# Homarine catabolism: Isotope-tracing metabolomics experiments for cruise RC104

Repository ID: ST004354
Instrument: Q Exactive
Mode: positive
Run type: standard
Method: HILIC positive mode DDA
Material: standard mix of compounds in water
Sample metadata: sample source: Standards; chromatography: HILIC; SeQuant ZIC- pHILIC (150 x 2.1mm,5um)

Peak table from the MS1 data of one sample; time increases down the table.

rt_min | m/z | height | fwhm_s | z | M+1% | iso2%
18.80 | 164.6113 | 1.0e4 | 39 | - | - | -
18.80 | 289.9840 | 1.0e4 | 59 | - | - | -
18.80 | 468.9049 | 7.7e3 | 12 | - | - | -
18.83 | 123.0149 | 1.6e4 | 77 | - | - | -
18.83 | 212.9383 | 1.1e4 | 25 | - | - | -
18.83 | 390.9393 | 8.8e3 | 50 | - | - | -
18.83 | 192.9538 | 7.4e3 | 7 | - | - | -
18.85 | 123.3938 | 1.6e4 | 26 | - | - | -
18.85 | 228.0189 | 9.8e3 | 42 | - | - | -
18.85 | 241.0225 | 7.5e3 | 23 | - | - | -
18.87 | 343.2951 | 9.1e3 | 34 | - | - | -
18.87 | 253.9521 | 9.1e3 | 18 | - | - | -
18.89 | 268.9770 | 9.9e3 | 22 | - | - | -
18.89 | 153.0505 | 9.7e3 | 18 | - | - | -
18.89 | 122.9689 | 7.7e3 | 18 | - | - | -
18.89 | 324.2166 | 7.5e3 | 11 | - | - | -
18.89 | 226.1800 | 7.3e3 | 22 | - | - | -
18.91 | 269.9737 | 9.7e3 | 34 | - | - | -
18.91 | 94.0396 | 8.1e3 | 26 | - | - | -
18.91 | 749.8288 | 7.0e3 | 11 | - | - | -
18.94 | 202.0397 | 9.5e3 | 63 | - | - | -
18.94 | 240.9855 | 9.5e3 | 10 | - | - | -
18.94 | 100.0396 | 9.4e3 | 39 | - | - | -
18.94 | 109.1015 | 8.7e3 | 18 | - | - | -
18.94 | 97.9855 | 8.2e3 | 26 | - | - | -
18.96 | 135.1016 | 1.3e4 | 41 | - | - | -
18.96 | 97.0401 | 1.1e4 | 26 | - | - | -
18.96 | 91.0547 | 1.1e4 | 63 | - | - | -
18.96 | 209.0701 | 9.7e3 | 29 | - | - | -
18.96 | 162.1276 | 8.4e3 | 30 | - | - | -
18.99 | 319.1143 | 1.3e4 | 18 | - | - | -
18.99 | 226.1588 | 1.3e4 | 24 | - | - | -
19.01 | 123.0157 | 1.6e4 | 39 | - | - | -
19.01 | 104.0494 | 1.1e4 | 38 | - | - | -
19.01 | 158.1539 | 1.0e4 | 41 | - | - | -
19.01 | 418.9515 | 1.0e4 | 17 | - | - | -
19.01 | 172.1523 | 8.9e3 | 8 | - | - | -
19.01 | 100.0509 | 7.3e3 | 26 | - | - | -
19.01 | 117.0661 | 6.9e3 | 15 | - | - | -
19.03 | 186.1852 | 9.8e3 | 25 | - | - | -
